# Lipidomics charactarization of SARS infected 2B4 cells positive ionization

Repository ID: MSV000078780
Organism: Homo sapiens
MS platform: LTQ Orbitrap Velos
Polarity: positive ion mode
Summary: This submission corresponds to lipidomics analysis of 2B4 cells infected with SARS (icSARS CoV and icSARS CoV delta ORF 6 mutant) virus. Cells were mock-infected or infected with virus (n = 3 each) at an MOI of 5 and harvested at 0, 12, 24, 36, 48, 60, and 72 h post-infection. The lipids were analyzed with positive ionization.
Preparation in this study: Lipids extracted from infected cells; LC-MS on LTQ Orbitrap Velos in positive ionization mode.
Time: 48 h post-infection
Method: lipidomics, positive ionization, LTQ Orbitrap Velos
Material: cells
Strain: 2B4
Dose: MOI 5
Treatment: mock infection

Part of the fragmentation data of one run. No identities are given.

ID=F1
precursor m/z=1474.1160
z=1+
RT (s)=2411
mz,rel. int.
690.6272,63
691.6448,4
704.5912,9
716.6361,17
758.6913,22
784.6565,100
798.6980,16
873.8246,6
967.6606,7
1415.2325,6
END

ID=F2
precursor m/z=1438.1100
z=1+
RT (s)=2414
mz,rel. int.
690.6042,57
691.6063,84
692.6780,78
705.6284,20
706.6079,29
732.5559,28
746.6467,78
747.6353,100
748.6346,79
761.6603,15
END

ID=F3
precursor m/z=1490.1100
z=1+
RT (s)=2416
mz,rel. int.
706.5836,28
732.6188,89
746.6421,15
758.6037,100
772.6486,18
784.6097,42
785.7167,12
941.7775,7
967.7651,13
968.7650,9
END

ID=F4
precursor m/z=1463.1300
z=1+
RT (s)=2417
mz,rel. int.
690.5958,44
691.5767,43
716.6049,99
717.5996,92
746.6121,95
747.6381,100
758.6194,27
772.7144,48
773.6609,56
941.7139,32
END

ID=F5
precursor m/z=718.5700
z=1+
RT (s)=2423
mz,rel. int.
184.0198,100
184.9757,12
186.0214,3
577.5491,15
700.6310,2
END

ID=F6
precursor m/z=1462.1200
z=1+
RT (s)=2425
mz,rel. int.
690.5903,34
704.6094,7
716.6005,95
730.6190,12
746.6205,100
760.6427,13
772.6377,46
786.7698,6
929.7794,7
1403.1704,8
END

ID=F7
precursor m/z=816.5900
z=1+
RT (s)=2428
mz,rel. int.
184.0602,100
506.4196,3
550.3823,18
631.6501,6
674.6707,2
675.5959,6
756.5866,12
757.5725,6
772.5735,3
END

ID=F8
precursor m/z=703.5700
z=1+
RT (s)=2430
mz,rel. int.
184.0293,100
540.5989,3
541.6008,17
685.6332,15
END

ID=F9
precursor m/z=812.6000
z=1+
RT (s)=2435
mz,rel. int.
184.0417,100
185.0142,21
186.0208,5
627.6011,7
671.5525,2
753.5481,11
769.5509,2
END

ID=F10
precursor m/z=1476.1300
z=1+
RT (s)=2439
mz,rel. int.
692.6221,100
706.7327,11
718.6669,28
758.5987,24
759.6355,13
784.6497,77
785.6344,16
786.6787,12
798.6792,14
967.7207,14
END

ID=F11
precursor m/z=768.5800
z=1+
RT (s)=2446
mz,rel. int.
184.0189,100
185.0036,20
186.0082,5
526.3622,3
527.3628,7
528.3550,4
585.5050,6
626.5775,4
627.5612,33
709.5210,26
END

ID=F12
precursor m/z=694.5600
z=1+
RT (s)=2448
mz,rel. int.
184.0731,100
185.0768,27
186.0775,12
END

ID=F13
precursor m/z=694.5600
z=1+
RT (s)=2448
mz,rel. int.
184.0350,100
185.0372,33
186.0152,13
234.1396,2
637.5073,6
638.4845,28
END

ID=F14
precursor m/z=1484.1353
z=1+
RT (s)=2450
mz,rel. int.
692.6326,74
706.6591,10
716.6047,9
717.6050,16
718.6324,48
766.6426,38
767.6573,22
768.6342,17
792.6802,100
806.7360,14
END

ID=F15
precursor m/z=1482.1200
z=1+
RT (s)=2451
mz,rel. int.
690.5931,16
692.7285,8
716.6263,80
730.6823,11
766.6458,100
780.6357,12
790.6001,8
792.6656,38
949.6970,6
1423.2061,8
END

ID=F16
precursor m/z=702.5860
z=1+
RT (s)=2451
mz,rel. int.
184.0730,100
226.2245,3
233.0037,3
240.9348,2
256.2623,5
266.2841,4
284.2944,12
522.5228,31
557.8669,3
578.4053,2
END

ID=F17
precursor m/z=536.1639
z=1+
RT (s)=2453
mz,rel. int.
149.0446,42
167.0552,16
221.0841,9
223.0630,8
281.0507,60
299.0612,100
341.0174,6
344.9760,24
359.0280,15
415.0357,35
END

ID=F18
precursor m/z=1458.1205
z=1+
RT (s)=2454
mz,rel. int.
692.6354,100
706.7462,9
742.7612,4
766.6647,76
767.5718,7
768.7343,4
780.6652,16
875.7352,4
949.7277,8
1399.2506,7
END

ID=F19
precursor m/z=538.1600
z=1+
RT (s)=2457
mz,rel. int.
149.0446,75
167.0554,26
281.0507,53
282.0509,28
283.0479,62
299.0610,97
300.0618,50
301.0583,100
346.9726,30
417.0333,67
END

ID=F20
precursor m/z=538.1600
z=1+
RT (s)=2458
mz,rel. int.
281.0321,10
282.0443,6
283.0436,12
504.1388,7
505.1480,41
520.1611,23
521.1819,100
END

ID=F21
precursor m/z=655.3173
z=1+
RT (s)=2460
mz,rel. int.
263.2378,7
281.2407,100
339.9619,28
509.5084,34
531.4744,16
598.3801,7
599.4849,20
636.6675,7
637.6630,21
638.3102,97
END

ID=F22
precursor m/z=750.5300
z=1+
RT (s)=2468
mz,rel. int.
266.2661,3
267.2856,3
364.2945,73
365.2831,100
366.2850,49
385.2915,21
386.2891,40
387.2889,31
609.5800,7
732.5894,32
END

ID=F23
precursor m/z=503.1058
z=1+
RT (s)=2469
mz,rel. int.
91.0574,10
149.0447,100
167.0552,35
221.0842,16
239.0946,10
281.0508,48
283.0300,7
299.0613,77
344.9761,58
359.0281,11
END

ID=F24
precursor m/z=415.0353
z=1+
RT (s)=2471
mz,rel. int.
91.0574,14
119.0853,67
326.9647,14
344.9758,100
399.0027,2
415.0351,13
END

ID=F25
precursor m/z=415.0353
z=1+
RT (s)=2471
mz,rel. int.
119.0560,100
127.0220,6
133.0977,4
247.0932,3
277.1404,6
295.1003,26
326.9750,75
344.9628,8
397.3242,7
399.1574,6
END

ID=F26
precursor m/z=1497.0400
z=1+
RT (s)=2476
mz,rel. int.
705.9464,17
730.6742,19
731.7460,15
780.7856,12
790.5969,12
792.6979,100
793.7974,32
805.7041,13
878.7863,12
975.6465,31
END

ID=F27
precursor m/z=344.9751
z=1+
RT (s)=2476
mz,rel. int.
163.1653,11
233.2177,45
288.3123,12
289.1965,26
298.2970,11
313.3366,100
326.1439,21
327.3111,81
328.2288,12
329.0644,19
END

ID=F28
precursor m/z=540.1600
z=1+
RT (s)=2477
mz,rel. int.
149.0446,47
151.0414,36
283.0478,66
299.0608,30
300.0620,30
301.0582,100
302.0589,35
303.0559,42
419.0314,48
522.5216,28
END

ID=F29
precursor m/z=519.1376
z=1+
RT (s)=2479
mz,rel. int.
149.0445,47
167.0551,15
221.0837,6
225.0426,9
264.2681,100
265.2716,16
281.0504,48
283.0309,7
299.0611,71
344.9757,29
END

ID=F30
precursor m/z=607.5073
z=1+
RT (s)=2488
mz,rel. int.
279.2575,48
309.2217,2
495.2946,12
551.3441,100
552.0385,5
589.5084,6
END

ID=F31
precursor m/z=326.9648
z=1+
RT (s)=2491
mz,rel. int.
98.9839,1
233.0361,1
311.9409,2
326.9639,100
END

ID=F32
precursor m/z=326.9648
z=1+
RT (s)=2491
mz,rel. int.
133.0392,11
175.0020,13
250.9815,100
270.2054,7
271.2242,10
281.2466,6
285.3040,7
291.2217,8
308.2663,17
309.2536,38
END

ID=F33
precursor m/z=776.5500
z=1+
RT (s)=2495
mz,rel. int.
385.2993,19
386.3032,35
387.2841,23
390.3000,70
391.2920,100
392.2949,54
591.5839,6
635.5979,10
757.6167,5
758.6293,29
END

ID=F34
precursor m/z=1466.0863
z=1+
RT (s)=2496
mz,rel. int.
693.8064,38
718.7031,54
719.7288,100
720.6245,78
732.7037,60
734.6206,46
746.6784,88
747.6463,100
748.7446,40
773.7074,36
END

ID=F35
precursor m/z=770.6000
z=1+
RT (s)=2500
mz,rel. int.
184.0389,100
185.0337,23
186.0306,8
386.2408,4
505.2550,3
629.5730,23
647.5609,7
711.5084,2
727.5363,81
END

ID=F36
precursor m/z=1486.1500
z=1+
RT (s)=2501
mz,rel. int.
718.6440,100
719.6461,21
720.7083,15
744.6652,15
767.6565,15
768.6444,91
769.7026,14
782.6931,16
794.6914,15
1427.2487,12
END

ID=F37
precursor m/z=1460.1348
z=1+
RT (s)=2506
mz,rel. int.
692.5931,29
716.6642,10
717.6224,8
718.6417,100
732.6813,8
742.6528,64
744.6510,14
756.6732,9
768.6472,38
925.7518,10
END

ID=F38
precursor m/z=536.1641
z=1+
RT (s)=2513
mz,rel. int.
149.0446,45
167.0551,16
221.0838,11
223.0630,8
281.0506,60
299.0611,100
344.9757,25
359.0277,17
415.0354,37
479.2701,18
END

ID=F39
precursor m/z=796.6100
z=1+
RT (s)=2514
mz,rel. int.
184.0132,100
184.9977,20
186.0127,5
655.5977,7
753.5327,14
END

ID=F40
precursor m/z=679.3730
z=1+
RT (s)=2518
mz,rel. int.
184.0074,25
305.3016,14
322.0069,30
323.2948,84
538.5396,4
567.3544,17
622.5894,11
623.4453,100
661.7545,15
662.3887,62
END

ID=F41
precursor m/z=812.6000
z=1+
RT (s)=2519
mz,rel. int.
184.0143,100
184.9994,19
186.0083,4
627.5828,11
753.6051,3
END

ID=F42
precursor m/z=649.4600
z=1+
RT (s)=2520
mz,rel. int.
480.2725,5
481.2768,6
535.3328,7
536.3364,53
537.3394,100
592.3989,13
593.4020,39
649.4564,5
END

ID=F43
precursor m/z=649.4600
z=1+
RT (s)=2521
mz,rel. int.
536.4407,9
537.4357,7
591.5703,11
592.5181,100
593.4448,68
594.1594,4
END

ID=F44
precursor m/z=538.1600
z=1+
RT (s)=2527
mz,rel. int.
149.0446,74
167.0552,28
281.0507,54
282.0513,23
283.0474,57
299.0611,89
300.0620,40
301.0581,100
346.9729,42
417.0331,38
END

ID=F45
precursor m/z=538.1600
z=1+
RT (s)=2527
mz,rel. int.
281.0265,11
282.0363,7
283.0079,13
504.1066,5
505.1321,42
519.7188,4
520.3246,17
521.1584,100
END

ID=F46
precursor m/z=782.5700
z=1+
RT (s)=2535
mz,rel. int.
184.0112,100
184.9433,2
198.0345,2
599.5387,13
641.6032,4
722.5403,4
723.5510,77
END

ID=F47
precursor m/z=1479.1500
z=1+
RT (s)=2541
mz,rel. int.
718.6210,100
719.6328,97
733.6876,11
744.6350,13
745.6628,18
760.6506,73
761.6439,70
774.7607,11
775.6993,13
943.7324,13
END

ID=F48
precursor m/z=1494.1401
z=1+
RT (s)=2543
mz,rel. int.
733.6393,3
734.6552,99
735.7072,2
748.6775,14
760.6626,100
761.7008,5
774.7720,15
917.6932,6
943.8037,8
1435.2710,7
END

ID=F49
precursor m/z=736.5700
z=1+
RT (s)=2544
mz,rel. int.
124.9994,2
184.0730,100
185.0767,25
186.0775,11
END

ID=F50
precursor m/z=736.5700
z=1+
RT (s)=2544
mz,rel. int.
184.0321,100
185.0312,31
186.0364,11
359.2645,7
378.2764,21
718.5727,4
END

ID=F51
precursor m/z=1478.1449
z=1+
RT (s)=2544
mz,rel. int.
717.6192,4
718.6350,100
732.6402,12
734.6255,14
744.6530,25
758.7286,3
760.6423,65
774.7366,12
943.7659,9
1419.2031,8
END

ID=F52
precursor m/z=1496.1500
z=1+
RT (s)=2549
mz,rel. int.
734.6218,50
735.6331,91
736.6475,48
749.6465,14
760.6625,56
761.6641,100
762.6500,61
775.6956,13
776.7244,11
1437.1718,11
END

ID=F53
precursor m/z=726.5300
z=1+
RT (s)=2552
mz,rel. int.
267.2709,2
361.2967,17
362.2918,33
363.2980,23
364.2769,70
365.2738,100
366.2866,56
585.5734,3
708.5895,34
END

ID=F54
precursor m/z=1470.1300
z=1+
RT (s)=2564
mz,rel. int.
734.6309,55
735.6501,100
736.6486,63
748.6951,9
749.6995,13
750.6937,12
917.8533,3
918.7765,5
919.6847,6
1411.2318,4
END

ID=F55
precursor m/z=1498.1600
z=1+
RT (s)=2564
mz,rel. int.
734.6257,26
735.6130,75
736.6439,82
737.6375,58
738.6145,18
760.6541,22
761.6742,70
762.6591,100
763.6543,87
764.6581,29
END

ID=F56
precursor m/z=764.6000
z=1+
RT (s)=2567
mz,rel. int.
124.9997,7
184.0731,100
185.0768,40
186.0776,40
187.0810,10
END

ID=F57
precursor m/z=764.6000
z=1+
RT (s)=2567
mz,rel. int.
184.0332,100
185.0303,48
186.0379,46
187.0393,11
609.5640,3
623.5484,7
705.5555,7
END

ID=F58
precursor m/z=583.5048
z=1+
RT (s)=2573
mz,rel. int.
203.1370,9
267.1963,8
269.1888,18
277.2790,9
279.2276,100
285.1737,13
491.5051,18
509.5045,10
527.3904,43
565.5226,31
END

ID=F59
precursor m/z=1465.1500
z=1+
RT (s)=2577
mz,rel. int.
704.6515,74
705.6071,83
731.7365,15
734.6097,22
760.6430,100
761.7202,86
774.6436,17
917.7563,16
943.8450,34
944.7662,16
END

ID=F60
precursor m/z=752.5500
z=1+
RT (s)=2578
mz,rel. int.
362.2912,26
364.2720,54
365.2682,75
366.2628,33
388.3115,38
389.3184,29
390.2933,64
391.3000,100
392.3069,57
734.6285,54
END
